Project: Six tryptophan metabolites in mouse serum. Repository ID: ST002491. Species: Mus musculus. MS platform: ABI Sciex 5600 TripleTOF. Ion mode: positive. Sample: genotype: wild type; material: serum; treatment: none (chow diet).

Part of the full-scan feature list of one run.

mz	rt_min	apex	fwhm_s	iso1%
321.146	4.15	1.3e2	16	-
141.090	4.19	9.0e2	16	8
140.067	4.19	4.6e2	31	-
355.988	4.19	3.8e2	13	-
79.054	4.19	1.9e2	21	-
384.308	4.19	1.5e2	21	-
613.154	4.19	1.0e2	23	-
55.934	4.19	9.6e1	215	-
110.060	4.19	5.7e1	36	-
77.998	4.19	5.1e1	36	-
114.090	4.23	2.8e2	13	-
71.929	4.23	1.2e2	117	-
142.959	4.23	1.0e2	26	-
91.053	4.23	9.8e1	18	-
98.961	4.23	7.5e1	96	-
400.167	4.23	7.1e1	31	-
167.916	4.23	4.6e1	47	-
81.069	4.28	2.6e2	13	-
271.051	4.28	9.1e1	16	-
214.112	4.28	8.0e1	26	-
201.109	4.32	3.8e2	10	-
87.044	4.32	2.4e2	13	-
342.977	4.32	1.0e2	16	-
371.315	4.32	7.3e1	26	-
182.079	4.36	2.9e2	16	-
62.866	4.36	7.1e1	26	-
130.050	4.36	7.0e1	18	-
255.058	4.36	6.3e1	26	-
218.969	4.40	2.5e2	21	-
359.204	4.40	1.1e2	26	-
310.978	4.40	8.7e1	10	-
182.961	4.40	7.4e1	36	-
140.984	4.40	3.9e1	18	-
211.094	4.45	1.0e3	10	11
365.083	4.45	9.5e2	10	-
153.090	4.45	5.8e2	10	-
107.049	4.45	3.1e2	8	-
171.100	4.45	1.9e2	13	-
251.090	4.45	1.2e2	21	-
279.093	4.45	1.0e2	47	-
135.081	4.45	9.0e1	23	-
275.161	4.45	5.5e1	21	-
131.968	4.45	5.3e1	34	-
134.080	4.45	5.0e1	39	-
173.080	4.49	1.2e3	10	-
133.926	4.49	8.6e1	41	-
225.111	4.49	7.4e1	18	-
145.930	4.49	6.0e1	67	-
335.125	4.53	3.7e2	31	-
134.060	4.53	2.8e2	8	-
116.071	4.53	2.2e2	13	-
385.612	4.53	1.7e2	16	-
332.092	4.53	1.7e2	16	-
257.099	4.53	1.6e2	10	-
285.131	4.53	1.5e2	21	-
341.095	4.53	1.3e2	26	-
416.210	4.53	1.1e2	21	-
361.233	4.53	1.0e2	49	-
53.844	4.53	8.3e1	49	-
305.157	4.58	5.0e2	13	-
301.140	4.58	1.5e2	18	-
325.090	4.58	1.3e2	21	-
143.958	4.58	8.5e1	34	-
110.961	4.58	6.0e1	28	-
127.038	4.58	5.8e1	39	-
162.055	4.62	1.8e2	13	-
317.120	4.62	9.4e1	13	-
68.011	4.66	1.0e3	433	-
182.078	4.66	3.3e2	10	-
137.095	4.66	2.3e2	21	-
292.102	4.71	4.1e1	23	-
125.059	4.75	9.6e2	13	-
115.074	4.75	2.3e2	10	-
109.101	4.75	6.4e1	21	-
213.110	4.79	8.2e2	16	-
195.100	4.79	2.7e2	13	-
177.090	4.79	2.4e2	10	-
543.277	4.79	1.4e2	21	-
612.919	4.79	1.1e2	13	-
308.085	4.79	8.3e1	44	-
327.079	4.79	5.7e1	18	-
257.980	4.84	1.1e3	18	9
134.059	4.84	7.2e2	16	12
132.044	4.84	5.1e2	16	-
232.977	4.84	4.6e2	18	17
289.125	4.84	3.6e2	10	-
492.971	4.84	3.3e2	10	-
377.930	4.84	2.3e2	16	-
287.080	4.84	2.0e2	16	-
265.096	4.84	1.9e2	13	-
133.051	4.84	1.7e2	18	-
214.017	4.84	1.7e2	16	-
527.282	4.84	1.7e2	34	-
727.959	4.84	1.7e2	10	-
327.143	4.84	1.6e2	16	-
277.012	4.84	1.1e2	26	-
284.938	4.84	1.1e2	21	-
310.113	4.84	8.3e1	16	-
281.053	4.84	8.1e1	18	-
251.964	4.84	8.0e1	21	-
245.079	4.84	6.3e1	39	-
156.041	4.84	5.2e1	13	-
153.090	4.88	9.7e2	10	-
308.962	4.88	5.9e2	16	19
292.988	4.88	2.5e2	23	-
193.083	4.88	2.1e2	18	-
861.515	4.88	1.7e2	31	-
404.216	4.88	1.3e2	21	-
502.925	4.88	1.2e2	10	-
545.293	4.88	1.1e2	16	-
386.151	4.88	1.1e2	13	-
243.120	4.88	9.5e1	16	-
501.271	4.88	8.3e1	21	-
253.178	4.88	5.6e1	18	-
290.988	4.92	3.4e2	13	-
480.198	4.92	1.7e2	10	-
116.106	4.92	1.6e2	13	-
283.115	4.92	8.6e1	18	-
115.963	4.92	5.3e1	21	-
257.099	4.97	1.3e3	8	-
239.089	4.97	1.1e3	10	-
217.106	4.97	1.1e3	8	-
332.097	5.01	8.6e1	36	-
69.044	5.01	6.3e1	13	-
593.612	5.05	1.0e2	13	-
215.088	5.05	8.8e1	18	-
207.062	5.10	9.9e2	10	-
377.143	5.10	7.1e2	16	-
169.085	5.10	4.6e2	18	-
121.064	5.10	1.3e2	21	-
236.939	5.10	9.4e1	36	-
193.923	5.10	7.3e1	31	-
177.052	5.10	5.9e1	26	-
59.049	5.10	5.4e1	36	-
183.100	5.14	6.0e2	13	-
137.096	5.14	3.5e2	8	-
123.080	5.14	3.1e2	16	-
151.074	5.14	2.6e2	13	-
515.281	5.14	2.4e2	28	-
117.934	5.14	1.9e2	62	-
259.115	5.14	1.4e2	26	-
279.091	5.14	1.3e2	28	-
126.960	5.14	1.3e2	39	-
384.309	5.14	1.3e2	34	-
185.080	5.14	1.3e2	21	-
261.130	5.14	8.6e1	67	-
114.970	5.14	7.2e1	26	-
239.089	5.18	5.5e2	10	-
171.098	5.18	3.8e2	18	-
122.963	5.18	3.0e2	251	-
96.960	5.18	2.0e2	168	-
148.039	5.18	6.7e1	31	-
485.271	5.22	1.1e3	21	-
139.074	5.22	1.8e2	26	-
612.332	5.22	1.4e2	26	-
341.093	5.22	1.1e2	44	-
299.043	5.27	8.5e2	8	-
249.071	5.27	4.9e2	13	-
114.091	5.27	3.7e2	13	-
127.075	5.27	3.0e2	13	-
167.067	5.27	2.5e2	10	-
457.262	5.27	1.5e2	23	-
128.970	5.27	9.1e1	21	-
253.179	5.27	4.9e1	23	-
229.143	5.31	8.7e1	18	-
234.946	5.31	8.4e1	28	-
183.101	5.35	1.2e3	10	-
137.095	5.35	5.9e2	13	-
119.085	5.35	3.3e2	10	-
361.238	5.35	2.4e2	16	-
638.352	5.35	2.2e2	18	36
173.079	5.35	1.7e2	10	-
516.285	5.35	1.6e2	21	-
147.080	5.35	1.5e2	18	-
371.102	5.35	1.2e2	13	-
210.923	5.35	9.9e1	26	-
60.044	5.35	9.6e1	142	-
81.937	5.35	8.4e1	16	-
181.084	5.35	6.6e1	16	-
193.120	5.35	5.7e1	26	-
336.126	5.35	4.7e1	16	-
388.219	5.40	7.7e2	13	-
333.151	5.40	3.6e2	16	-
159.963	5.40	8.0e1	28	-
145.929	5.40	6.7e1	23	-
136.061	5.40	5.2e1	21	-
225.112	5.44	2.5e2	31	-
321.166	5.44	2.2e2	18	-
91.053	5.44	1.9e2	16	-
195.912	5.48	1.2e2	62	-
207.101	5.48	8.7e1	23	-
108.081	5.48	8.1e1	21	-
283.115	5.53	1.0e3	16	-
105.069	5.53	9.7e2	13	-
215.125	5.53	8.8e2	21	17
243.122	5.53	5.4e2	16	-
79.054	5.53	4.5e2	13	-
241.015	5.53	2.5e2	16	-
313.141	5.53	1.8e2	16	-
765.412	5.53	1.5e2	18	-
